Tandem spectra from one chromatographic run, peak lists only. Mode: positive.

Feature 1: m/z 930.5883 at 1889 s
(267.188,7)
(294.204,45)
(295.850,5)
(309.278,6)
(311.315,51)
(312.095,5)
(399.411,5)
(429.056,10)
(432.933,8)
(514.605,10)
(603.359,25)
(637.414,100)
(647.990,8)
(649.382,21)
(707.543,5)
(811.712,7)
(830.708,7)
(832.884,4)
(857.693,7)
(891.209,4)
(894.331,9)
(921.583,5)

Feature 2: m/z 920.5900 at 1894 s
(283.326,2)
(581.383,1)
(582.356,5)
(583.320,3)
(637.396,27)
(638.395,100)
(639.373,98)
(640.190,2)
(641.218,1)

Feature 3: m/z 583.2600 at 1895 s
(147.118,1)
(239.049,1)
(240.054,1)
(296.116,1)
(337.027,2)
(338.030,3)
(339.032,3)
(393.090,4)
(394.094,7)
(395.096,7)
(470.126,2)
(471.129,4)
(525.183,1)
(526.189,11)
(527.191,39)
(583.255,100)

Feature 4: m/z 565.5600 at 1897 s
(167.095,1)
(241.166,1)
(249.293,2)
(265.277,2)
(266.289,2)
(271.178,4)
(279.118,2)
(282.354,48)
(283.242,100)
(284.281,63)
(284.907,2)
(297.156,2)
(310.349,2)
(335.151,3)
(377.229,1)
(453.324,1)
(505.532,1)
(509.201,25)
(547.108,2)
(548.471,1)

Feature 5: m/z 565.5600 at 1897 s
(248.201,2)
(265.312,2)
(267.299,1)
(271.237,3)
(279.063,1)
(282.262,45)
(283.252,100)
(284.233,41)
(297.289,2)
(309.385,1)
(453.130,2)
(509.186,22)

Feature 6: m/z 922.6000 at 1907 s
(283.272,1)
(552.676,2)
(582.629,4)
(583.567,3)
(584.320,3)
(604.706,3)
(638.328,35)
(639.372,87)
(640.384,100)
(641.401,75)
(781.725,17)
(782.721,1)
(832.038,1)
(892.049,2)
(904.893,3)
(905.839,3)
(914.209,2)

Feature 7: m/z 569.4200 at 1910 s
(223.168,2)
(253.181,2)
(255.165,3)
(286.190,3)
(288.230,100)
(288.980,4)
(311.255,5)
(339.286,3)
(428.965,14)
(430.202,5)
(433.179,2)
(441.997,7)
(497.522,5)
(513.337,12)
(515.590,3)
(524.446,3)
(526.069,2)
(533.856,4)
(541.492,3)
(551.380,13)
(552.633,11)
(560.283,2)

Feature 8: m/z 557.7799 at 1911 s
(282.220,5)
(284.186,6)
(294.348,6)
(312.352,5)
(313.240,16)
(318.358,4)
(346.408,6)
(371.140,6)
(411.215,4)
(437.190,10)
(469.741,6)
(473.247,7)
(495.584,4)
(501.361,5)
(502.253,8)
(520.636,6)
(522.593,33)
(523.638,25)
(526.956,7)
(539.497,24)
(540.505,100)
(541.163,4)

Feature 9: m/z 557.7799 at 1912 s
(215.260,5)
(264.324,5)
(265.292,6)
(276.186,7)
(277.156,6)
(313.295,17)
(344.321,8)
(347.307,15)
(387.463,8)
(400.464,9)
(414.362,10)
(432.290,6)
(435.190,7)
(460.687,5)
(500.502,6)
(501.443,21)
(502.253,6)
(522.601,25)
(539.452,45)
(540.588,100)
(541.494,11)
(544.018,7)

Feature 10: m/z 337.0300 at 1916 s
(83.091,63)
(141.102,51)
(151.011,17)
(157.081,7)
(159.103,37)
(162.974,83)
(175.016,31)
(181.113,14)
(187.039,7)
(203.192,6)
(221.044,23)
(227.069,23)
(238.902,37)
(249.139,6)
(255.027,29)
(301.311,9)
(302.335,7)
(306.994,27)
(318.256,9)
(319.213,100)
(320.171,19)
(334.132,7)

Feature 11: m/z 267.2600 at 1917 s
(97.116,18)
(98.113,9)
(111.115,10)
(122.082,4)
(124.100,5)
(125.101,12)
(136.074,7)
(137.123,4)
(138.172,9)
(142.167,4)
(150.183,15)
(151.161,14)
(155.116,4)
(164.167,17)
(165.214,3)
(166.159,8)
(178.914,7)
(181.133,6)
(208.261,3)
(247.301,9)
(249.241,100)
(250.089,4)

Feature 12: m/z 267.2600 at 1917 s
(81.066,14)
(97.031,15)
(98.123,12)
(109.040,5)
(111.091,13)
(122.060,7)
(123.157,5)
(124.159,4)
(135.119,5)
(136.061,13)
(137.096,5)
(151.173,14)
(153.144,5)
(154.109,11)
(163.130,7)
(164.196,13)
(165.061,5)
(166.130,8)
(167.181,5)
(176.969,5)
(179.232,5)
(249.277,100)

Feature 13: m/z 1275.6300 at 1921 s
(337.127,2)
(338.060,1)
(393.106,1)
(413.179,2)
(469.417,1)
(470.219,3)
(471.195,2)
(525.382,14)
(526.257,10)
(527.291,6)
(581.355,23)
(582.289,36)
(583.327,15)
(637.442,36)
(638.343,100)
(639.440,41)
(640.242,1)
(1258.226,4)

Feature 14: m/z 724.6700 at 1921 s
(282.120,3)
(320.314,3)
(330.273,2)
(335.349,2)
(361.424,13)
(364.358,17)
(431.368,1)
(442.902,4)
(454.290,2)
(583.381,100)
(584.150,79)
(585.059,2)
(595.388,2)
(626.670,2)
(639.304,2)
(640.831,2)
(659.536,5)
(669.343,3)
(683.408,9)
(695.067,4)
(706.655,5)
(707.427,2)

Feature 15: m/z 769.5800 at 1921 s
(105.145,3)
(147.119,16)
(148.122,7)
(184.076,10)
(238.018,3)
(273.215,4)
(302.767,3)
(319.114,13)
(320.115,7)
(363.095,3)
(369.187,6)
(375.176,100)
(376.179,76)
(396.071,3)
(429.905,4)
(431.238,29)
(432.243,27)
(488.306,4)
(581.252,6)

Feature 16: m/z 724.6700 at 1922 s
(247.290,2)
(290.794,2)
(344.145,3)
(361.358,14)
(363.208,3)
(364.347,27)
(443.408,9)
(451.726,2)
(466.257,2)
(551.501,3)
(583.439,99)
(584.132,100)
(637.463,2)
(655.428,6)
(661.539,3)
(668.687,3)
(683.263,3)
(694.192,3)
(705.605,2)
(706.546,13)
(707.549,3)
(708.214,3)

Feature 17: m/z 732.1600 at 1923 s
(184.057,19)
(191.146,2)
(391.228,2)
(451.168,38)
(461.953,1)
(591.591,100)
(592.603,2)
(623.383,1)
(629.883,1)
(672.646,10)
(676.391,10)
(713.647,1)
(714.506,3)
(715.683,2)
(722.544,1)

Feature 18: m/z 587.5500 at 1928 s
(151.804,7)
(306.305,27)
(370.085,32)
(414.987,7)
(429.439,8)
(446.235,100)
(446.945,31)
(460.191,7)
(499.354,9)
(530.262,12)
(532.177,7)
(535.943,7)
(537.276,7)
(543.576,11)
(551.577,12)
(553.849,11)
(556.537,11)
(557.343,9)
(565.796,8)
(569.392,90)
(570.471,38)
(578.590,29)

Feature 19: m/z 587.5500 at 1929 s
(292.964,5)
(305.226,7)
(306.248,6)
(348.248,5)
(370.228,31)
(400.363,5)
(433.369,6)
(439.658,8)
(446.413,36)
(447.266,52)
(459.279,10)
(475.366,14)
(529.462,6)
(531.304,7)
(552.565,8)
(556.320,6)
(557.618,5)
(561.399,5)
(565.360,8)
(569.547,100)
(570.435,29)
(578.595,14)

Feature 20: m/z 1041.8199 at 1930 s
(320.212,15)
(412.073,8)
(419.260,11)
(435.406,11)
(590.062,6)
(659.440,94)
(678.587,13)
(723.352,9)
(724.348,100)
(743.541,7)
(776.435,9)
(786.719,23)
(811.671,6)
(829.115,10)
(853.694,10)
(863.367,11)
(956.383,8)
(985.490,29)
(1009.541,16)
(1012.969,13)
(1023.601,15)
(1024.635,21)

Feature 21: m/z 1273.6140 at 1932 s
(469.146,2)
(525.168,13)
(581.282,39)
(582.178,1)
(637.306,100)
(638.323,2)
(1255.861,1)
(1257.024,1)

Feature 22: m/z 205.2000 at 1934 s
(93.114,10)
(95.092,20)
(107.056,25)
(109.099,31)
(121.123,79)
(123.111,27)
(135.078,100)
(149.103,90)
(163.119,41)
(177.213,6)
(187.049,1)

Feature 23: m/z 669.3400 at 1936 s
(181.028,3)
(245.096,3)
(283.112,4)
(313.123,9)
(339.175,2)
(353.191,2)
(369.186,51)
(383.202,2)
(501.148,1)
(557.212,27)
(613.275,97)
(669.338,100)

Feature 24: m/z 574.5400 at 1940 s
(293.267,100)
(293.768,20)
(302.272,43)
(302.773,8)
(311.277,5)
(433.904,39)
(434.405,10)
(442.909,6)
(443.412,1)

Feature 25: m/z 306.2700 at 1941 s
(165.976,3)
(252.774,2)
(259.958,3)
(286.033,3)
(302.817,3)
(306.270,100)

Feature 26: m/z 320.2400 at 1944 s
(102.887,23)
(150.952,28)
(235.037,26)
(243.837,25)
(263.049,31)
(264.053,100)
(303.291,33)
(307.235,25)
(318.214,70)

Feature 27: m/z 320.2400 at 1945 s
(83.119,17)
(124.122,10)
(128.097,14)
(137.052,9)
(147.022,17)
(154.016,14)
(161.105,14)
(202.854,11)
(208.239,10)
(210.096,30)
(220.211,12)
(223.166,67)
(229.237,17)
(241.212,10)
(258.277,29)
(263.078,49)
(264.069,100)
(278.300,20)
(291.256,14)
(292.020,16)
(302.350,79)
(311.359,16)

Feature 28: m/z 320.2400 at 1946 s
(95.114,6)
(121.124,8)
(147.057,13)
(150.188,8)
(179.209,12)
(202.017,5)
(205.945,9)
(208.127,18)
(212.108,6)
(217.157,9)
(222.924,5)
(236.143,7)
(242.010,11)
(260.184,6)
(263.016,19)
(264.061,100)
(285.280,7)
(291.320,3)
(292.343,7)
(302.313,29)
(303.148,74)
(318.280,18)

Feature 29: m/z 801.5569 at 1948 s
(203.121,7)
(219.101,100)
(219.948,2)
(504.371,1)
(560.129,4)
(615.913,2)
(660.789,1)
(728.400,10)
(783.116,4)
(784.061,10)
(784.680,19)

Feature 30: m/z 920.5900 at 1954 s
(283.264,1)
(581.388,3)
(582.457,6)
(583.410,3)
(637.388,26)
(638.365,100)
(639.375,99)
(640.262,1)
(640.891,1)

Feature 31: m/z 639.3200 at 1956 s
(147.118,2)
(239.047,1)
(331.134,1)
(337.027,4)
(338.030,4)
(339.032,3)
(393.090,6)
(394.094,8)
(395.095,11)
(433.158,2)
(470.123,2)
(471.130,3)
(525.180,2)
(526.188,16)
(527.191,33)
(582.251,22)
(583.254,100)
(639.318,15)

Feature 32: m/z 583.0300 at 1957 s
(301.256,100)
(301.757,47)
(337.028,3)
(338.032,2)
(393.091,6)
(394.094,7)
(395.093,1)
(441.892,5)
(442.396,3)
(469.122,1)
(470.127,2)
(525.185,4)
(526.189,31)
(527.192,6)

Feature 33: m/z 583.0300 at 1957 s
(442.071,100)
(443.148,2)
(525.296,8)
(526.227,46)
(527.208,13)

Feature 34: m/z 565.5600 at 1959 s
(248.310,1)
(266.324,2)
(267.266,4)
(282.310,65)
(283.283,100)
(284.304,58)
(285.203,1)
(509.383,5)

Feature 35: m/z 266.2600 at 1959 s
(95.046,10)
(98.107,3)
(109.096,7)
(111.146,8)
(112.068,4)
(123.053,4)
(135.131,6)
(136.143,3)
(137.116,6)
(138.052,3)
(149.065,7)
(150.174,5)
(151.069,8)
(152.082,4)
(163.134,4)
(164.180,4)
(165.192,4)
(166.125,4)
(178.144,3)
(191.211,3)
(247.188,38)
(248.209,100)

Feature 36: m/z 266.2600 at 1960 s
(81.079,8)
(95.069,10)
(96.127,4)
(97.115,9)
(109.092,8)
(111.102,11)
(121.073,4)
(125.112,3)
(135.067,7)
(136.121,5)
(137.082,6)
(149.118,7)
(150.141,7)
(152.179,7)
(164.157,5)
(165.159,5)
(166.167,4)
(177.128,4)
(178.180,4)
(191.161,4)
(247.241,49)
(248.245,100)

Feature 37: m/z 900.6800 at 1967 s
(227.126,13)
(355.285,26)
(502.239,25)
(549.680,39)
(559.206,7)
(570.568,24)
(573.453,21)
(581.526,60)
(599.727,26)
(601.608,54)
(603.781,93)
(618.432,12)
(620.369,22)
(662.263,22)
(748.718,22)
(759.318,15)
(760.243,81)
(799.190,38)
(882.449,21)
(883.878,100)
(885.324,17)
(890.693,15)

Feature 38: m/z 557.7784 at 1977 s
(189.171,4)
(227.049,7)
(245.095,7)
(260.019,5)
(283.112,16)
(313.123,100)
(314.126,17)
(315.290,5)
(372.067,4)
(402.329,3)
(483.012,4)
(501.147,6)
(540.480,9)
(555.871,5)

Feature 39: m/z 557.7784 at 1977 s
(275.253,4)
(283.186,5)
(293.270,4)
(294.283,5)
(313.080,100)
(314.192,24)
(414.471,8)
(417.364,7)
(441.536,6)
(485.432,6)
(501.326,52)
(502.385,14)
(505.544,10)
(521.471,4)
(522.467,18)
(523.544,6)
(525.121,4)
(527.295,4)
(539.494,19)
(540.577,63)
(541.487,12)
(549.301,37)

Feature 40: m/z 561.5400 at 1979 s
(263.189,8)
(280.307,17)
(281.240,10)
(282.270,9)
(325.163,8)
(331.257,7)
(380.944,9)
(403.269,11)
(417.285,13)
(420.898,26)
(421.701,10)
(451.312,10)
(465.933,7)
(479.365,7)
(501.448,10)
(525.657,7)
(526.624,41)
(527.580,8)
(534.671,8)
(543.491,41)
(544.642,100)
(552.884,12)

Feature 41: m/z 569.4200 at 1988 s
(271.237,2)
(287.225,4)
(288.242,100)
(333.064,2)
(346.278,2)
(387.281,2)
(423.506,2)
(457.143,2)
(479.330,2)
(493.570,2)
(497.489,18)
(498.149,2)
(511.514,2)
(513.234,15)
(523.268,2)
(533.378,2)
(534.466,3)
(547.161,2)
(551.456,24)
(552.503,13)
(553.269,3)
(560.864,3)

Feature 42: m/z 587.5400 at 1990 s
(133.069,22)
(219.176,46)
(244.988,27)
(311.295,27)
(355.826,24)
(370.176,47)
(375.176,100)
(385.246,27)

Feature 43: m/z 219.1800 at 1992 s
(93.101,11)
(105.042,2)
(107.082,46)
(109.125,2)
(119.071,2)
(121.117,78)
(135.165,100)
(137.067,2)
(141.008,5)
(147.111,3)
(149.091,86)
(161.184,3)
(163.118,74)
(177.149,27)
(190.030,1)
(201.199,5)
(203.155,5)

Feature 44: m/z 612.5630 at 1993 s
(147.119,9)
(219.177,9)
(224.026,3)
(263.120,3)
(311.295,4)
(313.123,11)
(322.124,4)
(334.175,4)
(355.074,7)
(357.072,10)
(369.027,4)
(369.187,23)
(394.203,5)
(444.183,7)
(455.205,3)
(499.245,23)
(500.248,100)
(538.696,3)
(552.329,3)
(556.312,28)
(557.212,23)
(578.614,4)

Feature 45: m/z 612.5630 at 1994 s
(219.223,2)
(281.115,2)
(282.214,4)
(311.369,2)
(313.114,3)
(344.328,3)
(355.087,8)
(356.124,8)
(357.035,17)
(358.118,3)
(369.159,6)
(394.189,12)
(471.137,37)
(471.811,12)
(499.175,2)
(500.238,9)
(552.489,3)
(555.384,10)
(556.318,100)
(557.236,41)
(594.488,4)
(595.308,7)

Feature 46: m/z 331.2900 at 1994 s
(98.985,31)
(99.047,7)
(108.045,23)
(110.012,9)
(114.857,7)
(170.906,7)
(175.017,100)
(176.992,15)
(198.784,6)
(239.875,6)
(244.849,7)
(269.063,7)
(313.004,8)
(322.374,7)

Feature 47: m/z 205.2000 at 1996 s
(81.106,15)
(109.081,26)
(121.045,81)
(123.108,26)
(135.132,88)
(137.145,4)
(149.122,100)
(150.045,1)
(177.212,6)

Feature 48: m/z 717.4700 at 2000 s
(191.157,9)
(311.273,2)
(410.287,3)
(436.362,2)
(482.178,2)
(522.364,2)
(531.667,4)
(532.389,7)
(576.523,6)
(588.451,4)
(644.381,37)
(659.378,8)
(661.361,4)
(685.191,2)
(687.064,1)
(695.599,3)
(698.581,3)
(699.784,27)
(700.465,100)
(701.365,2)
(707.949,2)
(709.162,2)

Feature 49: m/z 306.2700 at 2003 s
(117.992,5)
(244.821,5)
(257.119,4)
(276.038,5)
(306.268,100)

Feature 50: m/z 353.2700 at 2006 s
(88.077,64)
(109.066,16)
(123.073,14)
(135.169,5)
(137.176,11)
(151.192,16)
(165.182,14)
(177.189,7)
(191.241,7)
(219.239,6)
(233.245,10)
(263.285,5)
(265.262,11)
(266.300,7)
(275.304,6)
(281.272,19)
(282.341,30)
(317.324,36)
(334.274,6)
(335.345,100)
(336.346,31)
(353.269,52)

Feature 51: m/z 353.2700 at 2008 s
(95.066,7)
(109.105,16)
(111.138,6)
(123.139,17)
(125.166,8)
(127.098,6)
(137.134,15)
(151.129,22)
(191.233,15)
(225.242,5)
(239.224,6)
(247.312,6)
(279.345,7)
(281.300,21)
(282.327,16)
(294.344,10)
(295.344,11)
(311.341,5)
(317.286,35)
(318.345,8)
(325.236,5)
(335.344,100)

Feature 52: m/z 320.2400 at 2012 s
(113.079,14)
(117.851,16)
(137.133,16)
(165.891,16)
(191.856,15)
(264.052,100)
(301.130,14)
(308.287,15)
(314.239,15)

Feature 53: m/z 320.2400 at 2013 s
(83.053,12)
(141.186,11)
(147.195,5)
(151.094,5)
(163.060,10)
(175.147,10)
(178.127,5)
(185.203,6)
(194.153,5)
(204.900,8)
(211.026,8)
(212.265,8)
(222.237,22)
(223.102,61)
(263.150,45)
(264.202,33)
(284.325,6)
(292.092,10)
(302.342,100)
(303.251,38)
(303.984,6)
(315.283,7)

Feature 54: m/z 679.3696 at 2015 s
(184.159,10)
(373.186,6)
(380.211,4)
(398.236,100)
(473.245,6)
(493.404,6)
(519.463,5)
(537.827,5)
(538.905,15)
(541.091,4)
(581.426,4)
(595.597,5)
(619.558,13)
(622.170,5)
(623.457,12)
(643.277,7)
(647.188,12)
(648.412,5)
(660.896,8)
(661.590,19)
(662.437,25)
(669.472,7)

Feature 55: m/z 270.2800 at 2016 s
(102.045,4)
(115.091,7)
(136.152,4)
(138.169,7)
(144.105,6)
(152.125,5)
(158.124,100)
(158.850,9)
(160.973,4)
(170.193,4)
(192.235,6)
(200.239,25)
(209.189,8)
(214.268,9)
(215.104,10)
(216.237,6)
(224.262,7)
(225.213,10)
(227.043,5)
(238.298,4)
(242.256,4)
(253.213,31)

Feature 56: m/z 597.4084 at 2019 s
(203.241,1)
(219.155,78)
(341.316,1)
(367.416,2)
(379.289,1)
(387.319,1)
(455.188,100)
(456.186,8)
(457.059,3)
(524.310,5)
(541.365,3)
(579.343,6)
(580.394,13)

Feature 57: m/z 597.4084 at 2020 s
(203.077,1)
(219.073,64)
(367.385,2)
(455.141,100)
(456.223,4)
(456.932,2)
(524.347,3)
(541.234,2)
(579.243,4)
(580.274,12)

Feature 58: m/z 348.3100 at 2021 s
(130.027,61)
(130.952,63)
(235.899,75)
(257.793,51)
(264.874,53)
(265.321,61)
(294.282,63)
(331.298,100)

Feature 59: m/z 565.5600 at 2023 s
(248.305,3)
(266.239,3)
(271.234,3)
(282.273,45)
(283.286,100)
(284.306,47)
(335.265,4)
(509.218,18)
(547.537,2)

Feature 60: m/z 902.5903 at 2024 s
(277.288,10)
(399.233,7)
(415.155,11)
(416.192,6)
(522.194,11)
(550.175,27)
(551.156,11)
(568.406,4)
(603.672,20)
(621.453,100)
(622.488,11)
(726.828,7)
(785.625,4)
(790.295,20)
(840.584,9)
(846.521,12)
(872.416,10)
(873.546,8)
(885.139,9)
(885.904,7)

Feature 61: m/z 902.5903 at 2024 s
(215.138,9)
(279.146,5)
(377.306,6)
(415.339,24)
(470.238,10)
(486.313,11)
(494.298,5)
(550.334,72)
(551.134,9)
(603.554,33)
(605.607,35)
(621.353,100)
(659.604,21)
(791.363,9)
(847.197,9)
(872.396,29)
(885.992,15)

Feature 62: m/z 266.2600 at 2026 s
(81.062,7)
(95.126,9)
(96.120,4)
(97.076,8)
(109.149,8)
(110.091,4)
(111.110,8)
(123.106,7)
(125.160,3)
(135.113,5)
(137.074,4)
(138.175,2)
(149.086,7)
(150.112,5)
(151.130,6)
(152.117,4)
(163.165,5)
(164.190,4)
(177.167,3)
(178.201,3)
(247.245,40)
(248.259,100)

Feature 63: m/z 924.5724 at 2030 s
(288.339,7)
(346.194,3)
(547.753,8)
(625.531,3)
(636.710,4)
(643.322,100)
(647.674,2)
(742.709,4)
(784.318,5)
(807.857,3)
(813.341,3)
(815.312,5)
(833.490,3)
(852.425,3)
(880.584,4)
(887.733,3)
(892.782,12)
(902.354,5)
(904.207,7)
(906.578,16)
(907.530,5)
(915.633,10)

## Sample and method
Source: Mus musculus
Instrument: LTQ Orbitrap Velos
Preparation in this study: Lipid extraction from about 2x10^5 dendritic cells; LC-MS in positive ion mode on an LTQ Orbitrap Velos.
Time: 4 h
Treatment: West Nile virus wild type (WNV-NY)
Material: dendritic cells
Method: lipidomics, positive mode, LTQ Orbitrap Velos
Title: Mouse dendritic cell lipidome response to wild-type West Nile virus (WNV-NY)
